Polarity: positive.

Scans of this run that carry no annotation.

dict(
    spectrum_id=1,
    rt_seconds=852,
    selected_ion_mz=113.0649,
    ms2=[(75.953, 20), (86.941, 14), (89.005, 23), (97.015, 27), (98.007, 46), (98.017, 71), (102.946, 23), (102.957, 21), (106.019, 27), (107.005, 23), (107.015, 100), (107.025, 69), (110.941, 11)]
)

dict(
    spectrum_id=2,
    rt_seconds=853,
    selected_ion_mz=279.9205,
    ms2=[(119.983, 10), (121.028, 20), (149.026, 76), (149.039, 24), (154.080, 16), (171.039, 16), (173.051, 29), (201.042, 24), (213.094, 18), (219.056, 100), (219.068, 41), (253.892, 23), (255.909, 12), (261.890, 10)]
)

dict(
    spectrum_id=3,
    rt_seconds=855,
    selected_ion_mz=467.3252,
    ms2=[(125.059, 66), (136.987, 61), (147.982, 57), (163.135, 63), (217.988, 100), (263.160, 68), (270.114, 64), (319.802, 91), (324.836, 59), (327.291, 89), (380.159, 68), (380.829, 59), (383.852, 66), (393.889, 63)]
)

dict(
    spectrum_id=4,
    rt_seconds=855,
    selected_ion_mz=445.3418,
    ms2=[(120.078, 20), (149.025, 30), (214.989, 74), (215.001, 31), (216.984, 52), (237.998, 27), (238.009, 50), (240.003, 33), (283.268, 20), (345.087, 23), (346.995, 20), (378.159, 100), (381.160, 28), (402.875, 24)]
)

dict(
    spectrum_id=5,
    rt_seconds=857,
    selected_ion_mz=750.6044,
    ms2=[(161.102, 14), (180.145, 13), (184.067, 14), (187.070, 18), (248.898, 13), (252.919, 17), (264.119, 24), (266.891, 18), (287.122, 15), (328.949, 13), (424.868, 18), (719.936, 13), (726.878, 13), (750.612, 100)]
)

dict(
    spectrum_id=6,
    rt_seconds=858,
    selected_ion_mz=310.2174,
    ms2=[(149.022, 46), (150.027, 29), (219.171, 19), (219.180, 29), (220.179, 28), (243.898, 13), (247.169, 100), (247.194, 35), (247.965, 13), (248.177, 26), (286.880, 25), (286.902, 29), (288.874, 19), (288.907, 19)]
)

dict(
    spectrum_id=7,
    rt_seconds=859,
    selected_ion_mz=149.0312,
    ms2=[(93.034, 17), (108.023, 23), (108.048, 17), (116.982, 25), (117.976, 15), (118.946, 19), (121.028, 100), (121.043, 46), (121.065, 16), (122.037, 25), (122.043, 32), (122.966, 14), (123.035, 19), (125.934, 21)]
)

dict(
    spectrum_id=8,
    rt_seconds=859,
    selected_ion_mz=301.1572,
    ms2=[(113.060, 27), (209.900, 30), (227.916, 30), (228.899, 27), (231.903, 25), (237.897, 34), (245.079, 41), (246.906, 27), (251.917, 33), (252.903, 40), (258.902, 26), (279.902, 44), (279.924, 31), (301.160, 100)]
)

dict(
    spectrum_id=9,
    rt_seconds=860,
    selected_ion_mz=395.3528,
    ms2=[(115.965, 61), (116.955, 32), (191.180, 52), (223.872, 41), (241.015, 37), (274.915, 33), (329.890, 38), (332.905, 45), (333.831, 39), (347.892, 100), (347.905, 97), (349.229, 41), (349.892, 63), (351.835, 47)]
)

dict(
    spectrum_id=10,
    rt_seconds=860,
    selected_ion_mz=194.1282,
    ms2=[(78.049, 8), (89.039, 43), (95.049, 8), (103.052, 10), (105.071, 20), (107.051, 70), (110.915, 8), (128.925, 7), (133.065, 58), (134.079, 8), (135.045, 100), (136.049, 15), (172.991, 8), (192.149, 8)]
)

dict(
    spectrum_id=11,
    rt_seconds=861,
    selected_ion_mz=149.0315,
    ms2=[(93.035, 10), (98.037, 3), (109.075, 1), (111.045, 8), (116.974, 2), (121.029, 100), (121.126, 1), (121.916, 1), (122.043, 6), (123.964, 2), (123.970, 2), (134.058, 1)]
)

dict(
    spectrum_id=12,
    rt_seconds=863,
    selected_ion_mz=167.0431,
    ms2=[(93.034, 13), (102.044, 9), (121.033, 30), (122.968, 13), (133.974, 11), (136.052, 14), (137.055, 9), (148.112, 10), (149.025, 100), (149.811, 3), (150.045, 10), (151.941, 3), (151.971, 11), (152.028, 4)]
)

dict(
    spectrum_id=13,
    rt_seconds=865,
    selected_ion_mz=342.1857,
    ms2=[(127.115, 15), (137.118, 15), (148.969, 14), (154.052, 15), (198.973, 15), (207.049, 16), (207.091, 15), (233.905, 21), (259.907, 22), (261.885, 16), (297.897, 16), (301.147, 100), (314.825, 18), (319.156, 15)]
)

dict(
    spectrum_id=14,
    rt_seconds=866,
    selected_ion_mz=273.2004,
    ms2=[(131.053, 17), (135.973, 26), (167.087, 24), (169.123, 18), (197.129, 38), (225.131, 42), (229.164, 18), (232.950, 33), (251.898, 30), (251.913, 52), (255.175, 100), (256.179, 18), (268.926, 40), (269.921, 17)]
)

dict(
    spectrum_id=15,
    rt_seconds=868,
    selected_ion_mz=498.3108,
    ms2=[(88.039, 6), (98.986, 15), (140.072, 6), (155.009, 9), (173.021, 6), (199.129, 6), (260.054, 12), (313.278, 100), (313.315, 10), (314.293, 9), (315.283, 6), (393.240, 38), (451.770, 8), (481.375, 10)]
)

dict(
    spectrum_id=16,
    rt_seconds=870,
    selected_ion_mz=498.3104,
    ms2=[(88.040, 5), (98.984, 9), (106.050, 11), (155.015, 7), (155.020, 6), (260.052, 8), (313.277, 100), (313.319, 7), (314.277, 18), (326.270, 9), (327.275, 5), (393.243, 30), (394.249, 9), (480.274, 8)]
)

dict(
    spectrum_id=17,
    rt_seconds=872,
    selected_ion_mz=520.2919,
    ms2=[(120.966, 21), (184.072, 67), (269.008, 15), (337.275, 25), (374.291, 15), (402.086, 17), (418.741, 16), (418.747, 22), (420.730, 15), (433.237, 100), (456.816, 15), (477.252, 24), (480.812, 15), (495.827, 19)]
)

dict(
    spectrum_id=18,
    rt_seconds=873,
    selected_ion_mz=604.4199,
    ms2=[(87.044, 10), (121.065, 11), (145.065, 8), (163.078, 41), (177.129, 100), (178.133, 17), (207.102, 47), (217.124, 22), (219.143, 25), (263.167, 79), (264.168, 12), (475.239, 15), (531.299, 18), (532.306, 6)]
)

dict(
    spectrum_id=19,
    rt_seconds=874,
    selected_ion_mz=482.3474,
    ms2=[(96.105, 6), (216.059, 9), (228.916, 6), (310.322, 14), (311.323, 7), (341.308, 100), (342.285, 8), (342.305, 33), (403.795, 7), (421.266, 7), (447.115, 6), (464.293, 7), (464.312, 8), (465.330, 8)]
)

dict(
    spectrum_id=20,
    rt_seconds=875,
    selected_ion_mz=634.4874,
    ms2=[(133.087, 42), (149.979, 21), (177.126, 32), (201.069, 24), (216.071, 21), (247.210, 58), (248.235, 27), (291.231, 47), (313.276, 21), (465.356, 22), (491.318, 21), (617.433, 100), (618.422, 33), (619.430, 24)]
)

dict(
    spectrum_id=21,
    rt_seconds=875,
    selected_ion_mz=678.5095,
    ms2=[(81.072, 41), (87.043, 41), (135.973, 44), (180.916, 39), (184.078, 100), (268.268, 49), (292.244, 42), (309.045, 41), (442.785, 40), (495.262, 45), (504.047, 58), (636.870, 39), (661.459, 44), (663.462, 40)]
)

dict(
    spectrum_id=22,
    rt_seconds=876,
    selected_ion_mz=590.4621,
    ms2=[(121.068, 21), (133.083, 21), (147.081, 31), (177.107, 21), (247.215, 27), (291.238, 34), (301.145, 26), (315.160, 58), (335.264, 25), (447.257, 57), (447.271, 29), (573.398, 100), (573.413, 73), (574.408, 35)]
)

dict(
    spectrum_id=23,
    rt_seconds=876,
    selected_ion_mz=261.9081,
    ms2=[(93.959, 55), (116.969, 100), (118.968, 66), (151.986, 79), (197.987, 97), (219.886, 60), (238.890, 64), (239.898, 73), (240.880, 67), (248.898, 66), (251.926, 67), (256.883, 88), (257.901, 72), (258.899, 76)]
)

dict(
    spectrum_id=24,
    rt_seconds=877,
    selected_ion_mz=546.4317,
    ms2=[(133.084, 15), (149.099, 16), (165.083, 19), (177.109, 21), (247.207, 41), (291.237, 13), (314.281, 17), (335.261, 25), (379.286, 20), (403.230, 50), (403.246, 32), (529.375, 100), (529.412, 32), (530.375, 15)]
)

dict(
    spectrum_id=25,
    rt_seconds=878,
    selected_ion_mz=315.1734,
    ms2=[(90.065, 36), (121.033, 34), (139.989, 34), (205.888, 35), (238.903, 36), (251.919, 100), (257.082, 40), (261.118, 37), (261.910, 40), (267.183, 37), (275.922, 42), (294.961, 41), (313.292, 39), (313.358, 42)]
)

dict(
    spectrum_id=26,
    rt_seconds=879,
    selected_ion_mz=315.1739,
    ms2=[(133.974, 40), (148.980, 45), (156.979, 40), (176.999, 49), (191.049, 41), (202.949, 41), (207.067, 48), (227.905, 43), (251.914, 73), (256.111, 43), (258.914, 41), (269.882, 88), (274.932, 100), (279.237, 71)]
)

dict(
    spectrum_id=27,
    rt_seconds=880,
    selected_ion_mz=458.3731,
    ms2=[(165.088, 14), (165.102, 15), (177.110, 14), (209.117, 20), (221.138, 18), (233.093, 13), (315.184, 100), (316.186, 41), (395.732, 13), (425.316, 13), (441.318, 32), (441.351, 21), (442.326, 13), (443.287, 14)]
)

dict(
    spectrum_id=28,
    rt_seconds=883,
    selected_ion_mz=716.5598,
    ms2=[(184.076, 56), (263.237, 15), (306.280, 14), (313.274, 22), (337.260, 14), (397.227, 14), (575.492, 37), (575.512, 100), (575.542, 17), (576.510, 42), (576.520, 42), (576.583, 11), (577.519, 23), (714.466, 18)]
)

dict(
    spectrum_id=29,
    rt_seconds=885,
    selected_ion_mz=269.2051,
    ms2=[(128.062, 36), (133.974, 21), (136.063, 22), (143.087, 24), (170.110, 30), (171.084, 75), (196.964, 22), (211.115, 46), (213.128, 81), (213.141, 25), (214.132, 21), (227.145, 100), (227.160, 20), (241.980, 20)]
)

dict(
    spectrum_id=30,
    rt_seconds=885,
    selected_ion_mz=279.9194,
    ms2=[(95.004, 3), (121.029, 10), (149.025, 100), (149.051, 3), (150.028, 4), (154.079, 6), (167.036, 6), (173.051, 6), (173.075, 4), (183.028, 4), (201.047, 8), (209.900, 4), (219.060, 17), (255.908, 3)]
)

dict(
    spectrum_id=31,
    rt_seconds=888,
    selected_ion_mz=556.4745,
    ms2=[(133.088, 14), (136.068, 8), (177.103, 10), (177.112, 11), (221.138, 17), (307.038, 9), (317.212, 8), (333.809, 8), (371.232, 100), (371.279, 15), (372.241, 15), (373.239, 8), (529.954, 9), (550.401, 14)]
)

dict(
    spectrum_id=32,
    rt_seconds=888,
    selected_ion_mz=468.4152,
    ms2=[(89.072, 6), (89.082, 6), (133.085, 7), (177.113, 8), (177.127, 6), (221.127, 6), (239.148, 6), (283.178, 100), (283.219, 11), (283.324, 10), (284.180, 12), (350.008, 5), (451.368, 17), (466.319, 7)]
)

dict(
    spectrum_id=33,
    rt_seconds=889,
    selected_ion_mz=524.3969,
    ms2=[(86.097, 22), (104.110, 27), (125.001, 13), (184.074, 85), (270.321, 17), (321.825, 10), (399.788, 10), (480.212, 10), (495.833, 21), (495.852, 19), (509.400, 12), (522.601, 100), (522.656, 9), (524.400, 11)]
)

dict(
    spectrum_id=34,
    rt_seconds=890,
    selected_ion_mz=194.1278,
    ms2=[(77.041, 5), (89.041, 5), (105.070, 39), (106.071, 8), (107.053, 10), (107.075, 5), (133.066, 33), (134.073, 13), (135.046, 100), (135.071, 8), (135.079, 4), (136.046, 4), (137.059, 5), (192.141, 12)]
)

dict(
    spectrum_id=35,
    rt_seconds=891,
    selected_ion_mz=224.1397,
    ms2=[(93.041, 21), (93.071, 90), (121.066, 33), (132.964, 100), (133.969, 23), (138.980, 23), (140.963, 20), (148.962, 65), (165.057, 93), (165.070, 29), (171.973, 35), (177.949, 31), (177.958, 50), (200.973, 41)]
)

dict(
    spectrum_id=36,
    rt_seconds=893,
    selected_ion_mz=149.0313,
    ms2=[(84.048, 13), (93.038, 34), (106.905, 20), (111.043, 18), (111.051, 17), (112.008, 12), (118.967, 13), (121.030, 72), (121.041, 37), (121.051, 39), (122.031, 16), (123.965, 100), (124.969, 13), (149.032, 58)]
)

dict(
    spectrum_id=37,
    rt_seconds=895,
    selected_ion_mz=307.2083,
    ms2=[(121.030, 15), (121.041, 3), (122.031, 4), (149.000, 2), (149.025, 100), (149.045, 5), (150.018, 3), (150.028, 11), (151.036, 3), (167.032, 9), (181.054, 2), (190.044, 2), (263.893, 2), (287.241, 2)]
)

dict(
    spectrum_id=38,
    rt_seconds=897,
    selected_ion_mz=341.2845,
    ms2=[(85.065, 28), (105.032, 34), (112.123, 32), (176.118, 28), (178.019, 38), (183.103, 34), (183.174, 32), (235.079, 41), (270.059, 28), (301.154, 52), (320.667, 38), (339.220, 41), (339.286, 100), (339.303, 78)]
)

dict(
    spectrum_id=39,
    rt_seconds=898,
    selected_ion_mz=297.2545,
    ms2=[(91.060, 68), (95.088, 60), (97.083, 59), (116.988, 100), (120.075, 57), (136.064, 51), (151.146, 59), (156.046, 64), (157.935, 68), (177.107, 55), (205.155, 64), (233.909, 62), (244.211, 60), (256.113, 55)]
)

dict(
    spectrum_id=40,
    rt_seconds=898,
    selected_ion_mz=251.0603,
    ms2=[(95.049, 18), (115.965, 29), (118.076, 21), (133.978, 35), (152.064, 100), (153.076, 98), (169.066, 20), (169.081, 17), (173.026, 21), (175.018, 97), (178.078, 17), (196.964, 42), (233.037, 60), (241.990, 59)]
)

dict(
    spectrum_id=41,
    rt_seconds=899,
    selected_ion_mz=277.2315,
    ms2=[(85.102, 6), (91.055, 9), (120.083, 6), (121.028, 13), (135.123, 4), (149.024, 100), (149.038, 25), (149.057, 5), (153.069, 6), (173.052, 10), (179.172, 5), (183.034, 6), (201.048, 12), (219.057, 24)]
)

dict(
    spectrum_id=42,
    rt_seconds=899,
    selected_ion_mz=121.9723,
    ms2=[(91.053, 100), (95.050, 67), (95.062, 76), (105.035, 94), (106.052, 79), (106.079, 55)]
)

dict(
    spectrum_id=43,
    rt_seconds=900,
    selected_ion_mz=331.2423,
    ms2=[(101.062, 24), (107.050, 24), (136.066, 28), (187.029, 24), (219.215, 25), (238.894, 23), (283.925, 26), (285.090, 23), (290.901, 23), (295.080, 24), (299.250, 31), (321.822, 33), (329.179, 35), (329.244, 100)]
)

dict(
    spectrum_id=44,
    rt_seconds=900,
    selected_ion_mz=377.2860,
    ms2=[(96.089, 27), (101.089, 30), (132.076, 38), (148.073, 32), (151.112, 53), (168.056, 25), (177.117, 25), (195.127, 50), (251.049, 100), (309.168, 47), (344.116, 26), (363.304, 45), (363.326, 27), (375.247, 57)]
)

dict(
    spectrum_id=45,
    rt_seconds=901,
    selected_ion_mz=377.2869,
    ms2=[(94.044, 40), (98.062, 34), (105.069, 34), (133.088, 55), (169.197, 47), (195.123, 84), (251.047, 100), (264.214, 38), (294.920, 35), (309.163, 37), (327.046, 58), (363.316, 47), (375.253, 78), (375.362, 50)]
)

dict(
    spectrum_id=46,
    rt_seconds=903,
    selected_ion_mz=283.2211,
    ms2=[(109.101, 16), (129.066, 17), (137.095, 15), (148.965, 18), (169.064, 17), (171.082, 73), (207.109, 16), (213.128, 100), (214.130, 22), (227.145, 27), (241.169, 23), (251.912, 73), (259.897, 20), (269.926, 20)]
)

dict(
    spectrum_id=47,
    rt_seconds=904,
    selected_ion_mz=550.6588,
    ms2=[(87.044, 16), (133.089, 14), (172.056, 10), (221.139, 23), (255.252, 10), (273.167, 10), (296.358, 21), (298.349, 100), (299.355, 25), (323.153, 12), (345.810, 10), (399.098, 17), (406.250, 13), (548.653, 13)]
)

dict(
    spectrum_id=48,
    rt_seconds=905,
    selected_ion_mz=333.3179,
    ms2=[(82.944, 27), (89.062, 62), (112.048, 26), (124.085, 26), (145.102, 27), (149.058, 31), (151.108, 30), (248.201, 27), (263.101, 27), (271.091, 26), (286.883, 27), (290.268, 100), (295.196, 27), (318.131, 27)]
)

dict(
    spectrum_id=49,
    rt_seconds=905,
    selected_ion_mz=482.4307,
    ms2=[(89.060, 9), (127.146, 12), (133.088, 26), (133.101, 12), (177.110, 8), (195.124, 14), (223.065, 9), (225.047, 12), (283.179, 100), (283.212, 15), (284.181, 12), (297.090, 8), (299.061, 12), (465.385, 43)]
)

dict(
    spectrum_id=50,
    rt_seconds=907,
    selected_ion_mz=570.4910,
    ms2=[(89.061, 10), (133.085, 15), (177.113, 15), (199.144, 3), (264.271, 6), (282.284, 5), (283.173, 7), (300.288, 3), (327.202, 3), (371.228, 100), (371.258, 5), (372.234, 19), (373.239, 3), (553.430, 16)]
)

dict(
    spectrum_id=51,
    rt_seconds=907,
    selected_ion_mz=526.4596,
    ms2=[(89.059, 10), (133.089, 13), (177.114, 12), (184.076, 7), (221.142, 8), (239.152, 6), (327.203, 100), (327.236, 10), (328.205, 16), (509.404, 15), (523.604, 20), (523.613, 16), (524.363, 5), (524.606, 7)]
)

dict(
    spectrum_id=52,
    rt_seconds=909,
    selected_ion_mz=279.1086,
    ms2=[(95.006, 8), (121.031, 5), (121.040, 6), (128.064, 6), (149.025, 100), (150.029, 8), (167.031, 6), (171.038, 16), (173.046, 6), (173.057, 8), (201.049, 15), (219.057, 26), (219.077, 6), (277.169, 5)]
)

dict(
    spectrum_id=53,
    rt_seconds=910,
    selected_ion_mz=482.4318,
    ms2=[(89.061, 7), (133.087, 11), (177.114, 15), (221.142, 3), (223.063, 3), (271.265, 3), (283.177, 100), (283.203, 9), (283.232, 4), (284.174, 10), (284.180, 11), (284.184, 7), (299.066, 3), (465.383, 6)]
)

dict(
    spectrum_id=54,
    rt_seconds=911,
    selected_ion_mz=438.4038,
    ms2=[(89.060, 10), (133.086, 23), (134.092, 2), (149.057, 1), (151.096, 5), (177.115, 8), (195.123, 2), (239.151, 100), (239.184, 8), (240.151, 6), (241.155, 3), (421.359, 10), (421.383, 2), (421.388, 1)]
)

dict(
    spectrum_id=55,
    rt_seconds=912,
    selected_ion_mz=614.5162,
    ms2=[(89.060, 37), (133.083, 26), (175.133, 26), (177.111, 40), (183.075, 24), (240.099, 21), (300.228, 26), (356.077, 33), (357.085, 27), (358.067, 24), (415.260, 100), (429.099, 23), (597.459, 32), (612.178, 30)]
)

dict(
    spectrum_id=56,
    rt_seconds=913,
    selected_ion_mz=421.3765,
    ms2=[(127.112, 37), (133.092, 17), (140.068, 16), (149.026, 100), (167.034, 28), (171.146, 21), (177.105, 15), (217.056, 15), (251.128, 15), (265.165, 19), (328.827, 15), (341.265, 32), (346.161, 15), (413.082, 15)]
)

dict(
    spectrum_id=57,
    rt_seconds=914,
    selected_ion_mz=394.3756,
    ms2=[(86.100, 3), (89.060, 18), (90.063, 3), (107.069, 4), (132.100, 5), (133.086, 17), (149.025, 7), (151.098, 7), (177.113, 11), (195.124, 100), (196.127, 12), (197.130, 3), (375.302, 6), (377.324, 6)]
)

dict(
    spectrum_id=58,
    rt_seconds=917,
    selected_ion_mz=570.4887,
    ms2=[(221.149, 13), (264.275, 31), (265.256, 11), (282.279, 49), (311.125, 8), (315.292, 9), (371.229, 69), (371.249, 19), (372.236, 9), (425.127, 9), (553.441, 38), (554.444, 12), (554.521, 100), (555.518, 15)]
)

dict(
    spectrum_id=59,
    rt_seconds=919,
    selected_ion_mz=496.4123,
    ms2=[(89.059, 51), (133.082, 28), (199.134, 33), (257.250, 41), (283.179, 79), (321.822, 23), (399.797, 24), (440.841, 22), (451.364, 100), (457.248, 30), (457.339, 29), (478.823, 26), (494.569, 55), (494.594, 26)]
)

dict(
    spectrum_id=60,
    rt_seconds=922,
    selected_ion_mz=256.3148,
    ms2=[(74.939, 45), (118.092, 40), (121.085, 43), (133.085, 100), (143.077, 51), (144.179, 69), (147.082, 42), (148.978, 52), (173.100, 49), (184.093, 42), (185.052, 45), (191.180, 42), (206.101, 46), (236.200, 40)]
)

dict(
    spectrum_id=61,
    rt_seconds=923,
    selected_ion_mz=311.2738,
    ms2=[(95.088, 75), (125.097, 37), (142.940, 53), (155.143, 43), (182.065, 40), (202.047, 41), (213.183, 39), (219.891, 39), (255.178, 48), (270.290, 39), (275.139, 37), (309.137, 100), (309.163, 45), (309.209, 69)]
)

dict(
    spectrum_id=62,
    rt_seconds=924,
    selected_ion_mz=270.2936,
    ms2=[(115.053, 4), (119.046, 4), (145.102, 3), (158.130, 4), (158.156, 100), (158.180, 7), (159.158, 21), (167.087, 3), (183.079, 4), (192.094, 3), (196.963, 9), (212.046, 4), (241.988, 4), (253.106, 3)]
)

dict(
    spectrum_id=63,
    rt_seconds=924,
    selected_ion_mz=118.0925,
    ms2=[(86.099, 100), (89.040, 63), (101.853, 20)]
)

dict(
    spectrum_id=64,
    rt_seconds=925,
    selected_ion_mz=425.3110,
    ms2=[(121.961, 21), (149.024, 100), (167.034, 80), (171.138, 40), (177.112, 32), (192.907, 24), (215.129, 31), (239.148, 30), (240.157, 28), (245.155, 21), (279.166, 21), (280.169, 24), (358.110, 22), (407.332, 40)]
)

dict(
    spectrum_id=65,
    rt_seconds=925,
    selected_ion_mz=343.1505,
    ms2=[(109.070, 38), (109.104, 100), (133.086, 37), (137.134, 38), (145.104, 39), (162.130, 40), (168.080, 43), (177.137, 40), (195.067, 42), (210.063, 38), (301.079, 62), (301.147, 48), (327.201, 61), (341.263, 96)]
)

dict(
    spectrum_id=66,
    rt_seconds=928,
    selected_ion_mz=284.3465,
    ms2=[(106.068, 44), (119.086, 47), (137.077, 50), (167.097, 47), (172.169, 51), (176.981, 46), (197.099, 44), (204.945, 44), (213.161, 87), (214.181, 50), (222.105, 44), (233.097, 50), (238.877, 50), (254.895, 100)]
)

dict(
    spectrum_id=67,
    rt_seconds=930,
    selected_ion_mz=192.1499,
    ms2=[(89.041, 16), (90.050, 10), (90.904, 9), (93.070, 9), (102.077, 11), (103.053, 14), (105.071, 100), (107.051, 77), (107.062, 15), (108.905, 27), (108.917, 9), (130.078, 10), (133.067, 70), (135.045, 67)]
)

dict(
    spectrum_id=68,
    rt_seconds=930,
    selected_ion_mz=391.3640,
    ms2=[(121.029, 7), (149.024, 100), (149.050, 8), (150.030, 5), (151.034, 6), (167.034, 19), (193.171, 4), (195.122, 20), (281.272, 5), (359.101, 7), (375.279, 5), (375.345, 8), (377.338, 5), (389.230, 7)]
)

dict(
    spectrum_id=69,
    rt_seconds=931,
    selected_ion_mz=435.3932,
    ms2=[(98.985, 42), (98.997, 27), (101.072, 17), (133.085, 52), (149.032, 26), (158.964, 16), (193.015, 76), (203.010, 15), (211.027, 23), (239.156, 100), (257.202, 16), (266.201, 16), (300.795, 22), (400.103, 17)]
)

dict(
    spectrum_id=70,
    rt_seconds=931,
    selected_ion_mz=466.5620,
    ms2=[(135.091, 33), (140.081, 27), (177.117, 36), (184.137, 31), (214.243, 26), (239.154, 27), (242.288, 100), (252.172, 27), (283.164, 44), (321.814, 27), (404.352, 26), (431.350, 27), (464.325, 35), (466.563, 70)]
)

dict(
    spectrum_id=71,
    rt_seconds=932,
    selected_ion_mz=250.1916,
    ms2=[(101.062, 25), (115.055, 25), (149.015, 23), (175.998, 30), (177.087, 22), (196.969, 100), (201.132, 22), (215.080, 27), (220.170, 22), (223.149, 23), (235.018, 28), (241.980, 37), (241.994, 50), (242.009, 35)]
)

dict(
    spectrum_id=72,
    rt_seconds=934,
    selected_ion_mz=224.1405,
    ms2=[(91.053, 100), (91.063, 25), (109.021, 34), (109.096, 26), (112.048, 29), (132.959, 33), (135.041, 26), (159.944, 32), (165.057, 27), (169.038, 32), (171.016, 26), (177.959, 50), (182.981, 29), (218.011, 27)]
)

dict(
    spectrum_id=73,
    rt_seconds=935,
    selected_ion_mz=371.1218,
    ms2=[(227.127, 41), (268.978, 43), (268.995, 17), (283.033, 14), (285.014, 69), (286.005, 40), (326.044, 13), (355.068, 59), (355.075, 36), (355.103, 14), (368.432, 100), (369.304, 48), (369.431, 36), (369.442, 25)]
)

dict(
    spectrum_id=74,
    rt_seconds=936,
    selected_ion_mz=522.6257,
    ms2=[(87.045, 19), (149.060, 24), (177.058, 45), (177.071, 24), (270.319, 83), (270.334, 25), (271.323, 25), (289.872, 17), (298.356, 43), (299.353, 17), (319.803, 19), (439.845, 26), (479.262, 17), (495.839, 100)]
)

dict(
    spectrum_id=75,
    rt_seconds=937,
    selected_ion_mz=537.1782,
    ms2=[(167.059, 23), (223.065, 61), (225.044, 100), (285.008, 29), (297.087, 27), (299.062, 40), (327.203, 68), (355.075, 89), (356.081, 29), (371.106, 53), (372.097, 21), (479.222, 31), (479.244, 31), (523.424, 31)]
)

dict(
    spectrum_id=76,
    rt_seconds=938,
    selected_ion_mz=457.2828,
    ms2=[(111.043, 31), (140.077, 30), (151.037, 34), (240.226, 34), (292.179, 35), (315.187, 83), (343.117, 32), (345.126, 100), (397.081, 55), (400.124, 51), (415.095, 35), (423.129, 80), (424.145, 74), (439.384, 33)]
)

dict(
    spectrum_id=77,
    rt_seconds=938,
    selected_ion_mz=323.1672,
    ms2=[(106.076, 68), (140.072, 53), (181.157, 55), (193.020, 85), (195.118, 62), (199.148, 60), (204.905, 60), (215.147, 68), (235.173, 64), (279.090, 100), (305.150, 66), (305.323, 55), (307.180, 58), (321.237, 98)]
)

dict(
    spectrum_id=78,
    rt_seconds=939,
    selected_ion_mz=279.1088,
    ms2=[(121.026, 22), (128.062, 26), (149.025, 100), (150.028, 11), (153.071, 20), (154.087, 10), (167.039, 12), (171.040, 11), (173.051, 16), (183.038, 19), (189.072, 7), (201.044, 21), (219.058, 73), (220.066, 14)]
)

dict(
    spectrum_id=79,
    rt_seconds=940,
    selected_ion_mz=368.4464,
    ms2=[(89.962, 17), (151.097, 19), (155.109, 17), (165.090, 18), (179.179, 18), (180.079, 17), (185.177, 19), (196.052, 20), (196.127, 17), (215.219, 20), (327.276, 20), (350.334, 18), (366.329, 30), (368.448, 100)]
)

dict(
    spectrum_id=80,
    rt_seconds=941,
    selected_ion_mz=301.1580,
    ms2=[(89.073, 24), (109.120, 23), (113.049, 29), (113.059, 100), (119.036, 27), (139.065, 29), (173.070, 23), (203.892, 30), (215.118, 24), (225.175, 27), (225.189, 26), (265.146, 24), (283.186, 74), (299.149, 24)]
)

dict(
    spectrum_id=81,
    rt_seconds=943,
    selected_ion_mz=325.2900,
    ms2=[(140.070, 100), (142.934, 52), (149.027, 56), (161.139, 46), (165.201, 48), (195.041, 48), (201.084, 61), (209.059, 54), (277.172, 63), (293.062, 54), (295.025, 48), (302.095, 48), (305.147, 56), (323.142, 46)]
)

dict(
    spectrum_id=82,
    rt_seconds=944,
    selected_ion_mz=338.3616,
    ms2=[(113.972, 40), (114.090, 84), (147.058, 51), (155.059, 47), (163.145, 49), (184.170, 73), (199.038, 44), (268.110, 43), (268.271, 43), (285.185, 42), (302.987, 44), (303.311, 100), (321.318, 95), (322.320, 52)]
)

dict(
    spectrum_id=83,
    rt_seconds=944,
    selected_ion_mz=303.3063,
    ms2=[(91.055, 13), (113.061, 100), (115.076, 9), (131.060, 11), (201.890, 9), (211.023, 16), (211.033, 11), (234.042, 8), (248.162, 9), (256.991, 11), (270.049, 9), (285.250, 8), (287.935, 9), (301.157, 9)]
)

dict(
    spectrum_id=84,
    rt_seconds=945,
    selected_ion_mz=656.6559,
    ms2=[(252.262, 11), (252.271, 11), (264.271, 55), (265.255, 19), (265.272, 12), (270.283, 12), (282.283, 100), (282.311, 10), (283.290, 15), (300.294, 24), (301.294, 11), (338.346, 9), (638.622, 52), (639.622, 25)]
)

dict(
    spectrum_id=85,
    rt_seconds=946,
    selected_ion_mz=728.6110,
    ms2=[(259.245, 11), (272.261, 12), (276.272, 100), (277.271, 21), (294.279, 13), (368.323, 6), (530.501, 14), (531.501, 7), (548.509, 61), (548.544, 6), (549.518, 22), (710.562, 73), (711.567, 32), (712.557, 6)]
)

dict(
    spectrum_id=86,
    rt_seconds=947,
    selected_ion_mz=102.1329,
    ms2=[(71.112, 6), (81.892, 6), (82.386, 6), (83.311, 6), (84.569, 6), (86.596, 6), (100.481, 6), (102.130, 100)]
)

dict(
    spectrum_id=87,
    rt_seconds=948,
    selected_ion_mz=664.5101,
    ms2=[(87.045, 68), (117.092, 76), (136.061, 53), (157.121, 70), (175.135, 100), (203.130, 65), (233.178, 71), (261.176, 40), (284.706, 78), (291.223, 38), (313.727, 76), (371.772, 42), (395.272, 36), (453.317, 72)]
)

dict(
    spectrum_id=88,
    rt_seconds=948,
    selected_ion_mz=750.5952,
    ms2=[(117.092, 58), (193.005, 47), (251.196, 44), (270.708, 44), (299.740, 46), (309.228, 45), (320.258, 95), (367.103, 45), (408.939, 49), (496.327, 56), (612.379, 100), (613.376, 50), (614.380, 54), (684.293, 44)]
)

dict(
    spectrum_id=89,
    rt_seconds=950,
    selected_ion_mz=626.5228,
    ms2=[(97.102, 8), (271.235, 5), (282.256, 5), (283.263, 100), (284.264, 21), (299.068, 8), (300.064, 5), (310.315, 5), (355.073, 5), (457.273, 10), (459.257, 5), (609.459, 13), (610.452, 6), (610.611, 7)]
)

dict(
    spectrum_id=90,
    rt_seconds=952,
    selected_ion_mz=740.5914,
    ms2=[(89.061, 8), (99.081, 3), (117.090, 4), (309.283, 100), (309.315, 9), (310.287, 26), (310.306, 3), (311.290, 4), (335.304, 4), (353.312, 3), (599.513, 4), (723.514, 4), (723.545, 4), (724.522, 4)]
)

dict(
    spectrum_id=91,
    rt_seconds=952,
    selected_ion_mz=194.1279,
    ms2=[(89.064, 10), (95.052, 10), (105.070, 60), (106.076, 17), (107.048, 46), (133.066, 40), (134.070, 28), (134.965, 11), (135.044, 100), (135.058, 18), (146.976, 11), (151.103, 17), (165.083, 11), (174.095, 12)]
)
